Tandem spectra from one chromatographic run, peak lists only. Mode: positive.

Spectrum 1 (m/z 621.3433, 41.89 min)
621.334 / 1000, 415.156 / 941, 565.276 / 232, 238.986 / 153, 337.140 / 142, 224.998 / 124, 229.118 / 76, 433.194 / 41, 351.279 / 37, 509.229 / 34

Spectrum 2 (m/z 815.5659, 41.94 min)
465.235 / 1000, 184.073 / 980, 509.203 / 498, 487.213 / 417, 674.513 / 311, 505.230 / 210, 198.973 / 200, 717.497 / 171, 540.589 / 167, 551.834 / 138

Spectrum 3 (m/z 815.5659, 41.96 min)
465.220 / 1000, 674.587 / 968, 717.560 / 808, 797.696 / 761, 485.269 / 739, 772.540 / 628, 487.263 / 517, 771.553 / 403, 755.499 / 399, 630.639 / 390

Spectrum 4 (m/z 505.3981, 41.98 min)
487.379 / 1000, 488.285 / 265, 460.358 / 101, 445.045 / 69, 496.965 / 69, 469.475 / 65, 447.334 / 55, 429.491 / 44, 446.437 / 40, 195.081 / 34

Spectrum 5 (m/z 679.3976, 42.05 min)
621.404 / 1000, 662.487 / 77, 581.257 / 65, 661.744 / 54, 483.278 / 43, 322.274 / 42, 619.468 / 35, 594.941 / 30, 587.543 / 27, 592.812 / 24

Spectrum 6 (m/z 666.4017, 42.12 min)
621.310 / 1000, 509.185 / 446, 279.114 / 149, 335.176 / 123, 453.122 / 106, 433.153 / 99, 565.248 / 95, 271.206 / 87, 281.284 / 69, 223.051 / 69

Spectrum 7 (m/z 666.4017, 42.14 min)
621.303 / 1000, 309.215 / 252, 281.257 / 25, 565.286 / 23, 648.472 / 17, 607.520 / 15, 631.216 / 15, 622.346 / 13, 349.255 / 13, 368.134 / 12

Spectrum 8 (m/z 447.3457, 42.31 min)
307.129 / 1000, 141.087 / 514, 288.996 / 474, 166.957 / 65, 148.992 / 44, 429.415 / 43, 83.112 / 31, 293.211 / 18, 287.153 / 11, 305.304 / 11

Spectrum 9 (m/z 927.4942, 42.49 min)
286.934 / 1000, 663.520 / 118, 671.361 / 62, 840.584 / 48, 839.499 / 40, 666.579 / 28, 909.566 / 26, 599.313 / 25, 509.300 / 25, 268.950 / 20

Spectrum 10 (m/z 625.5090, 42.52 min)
314.192 / 1000, 313.265 / 754, 368.255 / 580, 341.284 / 426, 240.201 / 378, 315.240 / 349, 211.151 / 244, 367.298 / 213, 169.102 / 212, 294.367 / 189

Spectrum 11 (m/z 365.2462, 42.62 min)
365.244 / 1000, 347.190 / 156, 348.239 / 30, 329.361 / 29, 123.054 / 23, 337.029 / 20, 305.160 / 19, 277.296 / 17, 322.362 / 13, 184.040 / 13

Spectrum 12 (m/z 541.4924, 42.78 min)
523.710 / 1000, 524.471 / 805, 496.498 / 196, 453.420 / 161, 485.264 / 116, 478.518 / 107, 286.020 / 105, 439.451 / 102, 397.151 / 102, 507.382 / 91

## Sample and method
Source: Mus musculus
Acquired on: LTQ Orbitrap Velos
This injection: extract: MPLEx chloroform/methanol, lipid phase; material: brain cortex; time: 6 days; method: LC-MS/MS lipidomics, positive mode, C18 150 mm; treatment: West Nile virus E218A mutant; strain: C57BL/6J
Dataset: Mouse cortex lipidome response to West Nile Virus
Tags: omics, lipidomics, WNV
